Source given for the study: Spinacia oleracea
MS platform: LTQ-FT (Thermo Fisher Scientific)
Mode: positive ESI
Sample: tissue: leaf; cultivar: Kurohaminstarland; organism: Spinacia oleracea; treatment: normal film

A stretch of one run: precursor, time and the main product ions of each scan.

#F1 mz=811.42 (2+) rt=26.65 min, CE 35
```
736.54|100
680.01|62
666.08|26
1164.41|20
1165.47|16
680.88|14
737.46|14
723.14|13
788.44|13
1065.39|12
1221.45|11
793.23|9
1222.47|9
722.31|8
787.78|7
994.34|6
727.63|5
1066.37|5
1166.47|4
666.92|4
794.10|4
308.22|4
995.43|3
1223.43|3
```

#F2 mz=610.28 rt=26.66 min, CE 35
```
448.16|100
397.17|99
449.14|25
398.20|22
577.24|22
195.18|17
365.20|14
436.13|13
236.16|11
368.22|10
578.34|8
361.16|7
362.16|5
366.29|4
174.21|4
592.18|3
369.27|3
434.26|3
```

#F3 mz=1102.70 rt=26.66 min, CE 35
```
665.27|100
666.22|94
1084.58|43
1044.32|24
486.19|23
648.36|23
647.31|20
485.23|18
608.24|15
892.26|13
487.22|8
504.34|7
607.21|7
514.26|7
391.19|7
339.25|6
632.50|5
971.46|5
515.23|5
392.33|5
893.46|5
1083.45|5
746.48|4
876.02|4
860.44|4
633.35|4
638.39|4
620.36|4
536.35|4
505.31|3
988.27|3
1074.34|3
989.31|3
```

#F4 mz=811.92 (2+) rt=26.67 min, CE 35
```
736.93|100
680.20|43
680.86|18
788.51|17
666.18|16
1165.46|16
722.81|11
1222.49|8
1166.51|8
723.51|8
1066.37|8
666.97|8
794.08|7
737.89|7
728.08|7
1164.37|6
1223.47|4
994.50|4
793.28|4
1221.54|4
1065.39|3
681.54|3
671.58|3
```

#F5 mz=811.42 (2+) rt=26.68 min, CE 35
```
736.55|100
680.05|66
666.08|25
1164.49|22
737.40|20
1165.50|15
680.89|14
723.01|13
1221.48|11
788.53|11
787.80|9
1065.33|9
722.32|9
793.12|9
1222.53|8
727.65|7
1066.34|6
666.94|5
994.33|5
793.98|4
1166.46|4
728.56|4
308.23|3
```

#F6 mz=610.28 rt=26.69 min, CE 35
```
397.19|100
448.17|96
577.24|24
398.22|23
449.31|22
195.18|15
365.20|15
436.19|11
368.07|11
362.20|10
236.26|8
361.08|8
578.23|8
366.19|5
174.23|3
```

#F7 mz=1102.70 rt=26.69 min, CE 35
```
666.17|100
665.15|56
1084.61|32
648.20|30
1044.38|22
647.11|19
486.21|18
485.24|17
607.23|10
608.34|8
971.37|7
892.47|6
487.30|6
339.20|6
536.21|6
893.40|6
633.29|4
746.35|4
504.29|4
874.78|4
391.29|4
835.25|4
989.43|3
537.20|3
860.32|3
392.21|3
```

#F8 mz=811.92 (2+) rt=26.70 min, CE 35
```
736.74|100
680.21|71
737.35|45
680.97|35
1165.46|28
666.22|20
722.74|15
788.32|14
1222.49|14
788.94|13
738.02|13
667.05|13
1166.45|13
1164.49|12
794.04|12
1066.45|11
723.49|10
727.98|7
1223.50|7
1065.43|6
1221.47|5
793.13|5
995.39|5
308.20|5
1067.40|4
994.40|4
671.41|3
```

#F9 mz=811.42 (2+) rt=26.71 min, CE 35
```
680.12|100
736.98|87
736.34|76
666.04|32
1165.43|27
722.62|24
1164.41|21
788.53|17
680.87|15
1222.48|14
1221.51|13
793.09|12
1066.35|12
787.77|12
1166.41|10
793.86|10
737.88|9
1065.33|9
727.65|6
1223.46|6
666.83|5
994.38|5
723.59|5
439.16|5
995.39|5
1067.42|4
308.24|3
681.85|3
538.31|3
780.38|3
```

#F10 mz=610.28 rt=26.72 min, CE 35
```
448.15|100
397.23|96
449.22|23
577.19|23
398.28|22
195.17|17
361.14|16
365.24|14
362.11|14
436.07|13
368.24|12
236.19|10
578.30|9
366.23|4
592.27|4
174.08|3
```

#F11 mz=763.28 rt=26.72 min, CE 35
```
745.16|100
713.10|31
744.55|12
```

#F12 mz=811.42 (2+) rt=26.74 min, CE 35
```
680.07|100
737.08|93
736.33|84
1164.44|26
788.05|26
666.42|25
1165.44|24
723.08|18
722.35|17
665.80|16
1221.46|15
680.95|15
1222.51|12
793.38|11
1065.43|11
1066.37|9
727.63|9
994.30|7
1166.54|6
957.80|5
788.92|5
995.30|4
780.18|4
308.28|4
658.06|3
421.27|3
1067.38|3
```

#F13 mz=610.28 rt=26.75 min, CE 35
```
448.15|100
397.16|97
398.16|26
449.16|25
577.20|22
195.07|17
436.14|14
365.21|13
368.18|12
236.12|11
362.08|11
578.32|9
361.09|6
366.31|5
224.11|3
```

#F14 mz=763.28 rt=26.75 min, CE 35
```
745.11|100
713.12|40
744.46|8
```

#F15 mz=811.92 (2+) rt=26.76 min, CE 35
```
736.73|100
737.44|85
680.20|84
680.94|64
666.53|32
1165.47|29
723.05|28
788.50|24
1166.49|21
1222.56|18
728.07|14
1066.38|13
1164.45|13
1223.49|10
1065.41|9
793.61|8
1067.42|8
1221.65|7
995.40|6
667.42|6
665.75|6
682.05|5
789.37|5
794.26|5
1167.50|5
994.45|4
723.99|4
728.88|4
1137.50|4
308.13|3
```

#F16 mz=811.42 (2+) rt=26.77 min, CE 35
```
736.53|100
680.01|64
1164.39|17
1165.43|14
666.46|13
737.43|12
680.91|12
722.99|12
722.26|12
788.70|12
787.80|9
1065.40|9
1221.42|9
665.74|9
1222.45|8
1066.44|5
793.32|5
994.35|4
727.53|4
1166.44|4
308.19|4
995.31|3
```

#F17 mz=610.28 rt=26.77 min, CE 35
```
448.17|100
397.21|92
398.25|24
577.23|24
449.25|23
195.12|16
365.22|13
436.16|11
368.20|11
236.23|10
578.32|9
366.33|6
362.20|4
437.13|3
434.20|3
```

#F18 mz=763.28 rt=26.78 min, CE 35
```
745.16|100
713.20|26
```

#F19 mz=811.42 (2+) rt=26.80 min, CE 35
```
680.05|100
736.33|94
736.95|82
666.13|34
1164.40|33
722.57|24
788.56|20
1165.45|20
1221.50|16
681.01|15
1065.39|14
1222.50|12
787.79|12
793.09|11
1066.45|10
666.90|8
727.57|7
994.36|7
1166.46|6
995.41|5
723.56|5
794.04|5
780.17|5
308.21|4
728.40|4
1358.53|4
1223.43|3
```

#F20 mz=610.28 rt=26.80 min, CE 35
```
448.19|100
397.15|95
398.17|25
577.19|20
449.26|18
195.07|16
365.24|12
436.15|12
368.13|10
236.19|9
578.30|7
366.19|6
224.20|3
174.13|3
```

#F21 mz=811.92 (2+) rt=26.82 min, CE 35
```
736.94|100
680.16|43
680.96|22
666.58|21
723.03|17
1165.44|14
1164.57|10
788.25|9
1222.50|9
1166.38|8
1066.44|8
788.97|8
737.84|6
793.68|6
1223.45|4
995.42|4
727.81|4
728.41|4
1221.45|4
1065.36|4
```

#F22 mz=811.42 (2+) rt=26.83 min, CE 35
```
680.05|100
736.99|91
736.26|85
1164.46|27
722.59|25
1165.45|24
788.11|23
680.97|19
666.51|18
1221.48|17
665.76|17
1065.33|13
1222.45|11
727.65|10
1066.40|10
793.13|10
723.39|9
793.94|8
994.38|6
1166.49|6
308.08|5
1223.44|4
957.47|4
728.48|4
671.16|3
995.37|3
```

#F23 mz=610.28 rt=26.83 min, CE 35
```
448.17|100
397.21|92
577.23|24
398.20|23
449.22|19
195.09|19
436.04|13
365.22|12
368.17|11
578.30|8
236.25|8
366.27|5
```

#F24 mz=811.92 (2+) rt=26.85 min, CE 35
```
736.73|100
680.40|100
737.34|51
1165.42|30
788.47|28
666.17|25
666.99|19
722.67|18
1222.52|17
793.66|15
737.99|14
1166.47|13
1164.41|12
723.53|11
1223.42|11
681.42|11
728.01|11
1066.43|10
1065.39|8
1221.48|6
789.40|5
995.39|5
794.53|4
671.69|4
1067.38|4
657.56|4
308.36|3
994.34|3
```

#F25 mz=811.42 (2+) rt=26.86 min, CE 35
```
736.96|100
736.22|75
680.47|70
679.72|47
666.10|34
1164.44|27
722.58|24
1165.50|23
788.11|23
1221.41|15
1222.45|14
1065.36|13
1066.39|11
727.67|10
666.94|8
723.45|8
1166.50|8
793.30|7
793.96|7
789.10|6
1223.49|6
994.51|5
792.69|5
995.51|5
737.89|4
308.17|4
681.50|4
671.25|4
728.56|4
538.16|3
```

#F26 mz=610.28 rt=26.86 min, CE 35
```
448.16|100
397.24|97
398.22|27
449.20|24
577.22|23
195.17|19
436.16|12
365.20|11
368.20|11
578.20|11
236.17|10
366.25|5
224.24|4
592.22|3
434.19|3
```

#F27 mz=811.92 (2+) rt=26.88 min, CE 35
```
737.41|100
736.69|83
680.92|65
680.13|62
666.64|32
723.12|30
788.63|27
1165.43|27
1166.44|20
728.62|14
1164.45|13
1222.42|13
1223.50|13
1066.46|11
793.70|10
794.43|9
1067.46|8
665.88|8
1065.39|8
308.13|6
789.46|6
1221.43|5
995.40|5
667.47|5
682.24|4
738.44|4
714.64|4
1167.53|4
727.65|4
996.41|3
671.59|3
724.07|3
780.43|3
```

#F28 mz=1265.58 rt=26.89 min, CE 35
```
730.24|100
```

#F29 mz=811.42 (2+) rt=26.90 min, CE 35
```
736.55|100
680.02|75
1164.50|21
788.10|18
665.82|16
737.45|15
1165.53|14
680.93|13
666.48|12
723.00|12
1065.42|10
1221.50|9
1222.42|8
722.33|8
1066.44|6
793.14|6
727.70|6
994.25|5
788.93|4
671.35|4
728.55|3
793.87|3
995.28|3
780.16|3
1166.48|3
```

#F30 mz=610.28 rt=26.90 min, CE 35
```
448.17|100
397.19|93
398.23|24
449.22|24
577.23|22
195.12|19
365.18|15
436.04|12
368.14|12
578.29|10
236.19|9
366.18|5
224.09|4
174.22|4
369.29|3
```

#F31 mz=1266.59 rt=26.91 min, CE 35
```
969.66|100
899.14|70
```

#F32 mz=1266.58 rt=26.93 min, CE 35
```
513.64|100
```

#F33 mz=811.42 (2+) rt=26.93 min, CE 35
```
736.55|100
679.71|33
680.35|30
1164.46|20
722.66|18
788.09|17
737.44|16
1165.42|13
666.52|12
665.80|12
680.98|10
1221.50|10
793.61|9
1065.39|9
1222.51|6
728.00|5
1066.44|4
994.34|4
1166.52|4
792.79|4
723.46|4
788.95|3
```

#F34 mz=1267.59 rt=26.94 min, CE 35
```
860.66|100
633.34|37
979.01|22
```

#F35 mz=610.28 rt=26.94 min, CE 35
```
448.23|100
397.20|96
449.22|25
577.25|25
398.22|24
195.18|18
365.21|15
368.20|14
436.19|12
236.28|9
578.20|7
366.26|5
174.21|4
437.26|3
361.23|3
```

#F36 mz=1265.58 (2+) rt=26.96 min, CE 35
```
810.38|100
1054.29|80
```

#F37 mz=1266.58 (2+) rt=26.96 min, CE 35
```
1123.57|100
1455.55|85
1574.75|69
896.52|63
640.21|50
1209.36|44
1662.69|41
982.01|34
```

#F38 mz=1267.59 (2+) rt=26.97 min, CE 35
```
895.32|100
1621.94|83
674.43|47
1154.39|45
538.04|42
1481.50|24
```

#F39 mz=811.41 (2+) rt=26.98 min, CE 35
```
736.56|100
680.01|69
666.08|21
1164.45|20
722.60|18
737.33|18
788.04|16
1165.50|15
680.89|14
1222.45|10
1221.38|9
793.10|9
1065.36|8
727.74|7
1066.37|6
788.84|5
666.91|5
994.42|4
723.50|4
793.99|3
308.22|3
1223.45|3
1166.51|3
```

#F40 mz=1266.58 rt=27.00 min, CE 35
```
1240.97|100
1171.15|56
903.47|37
787.95|33
```
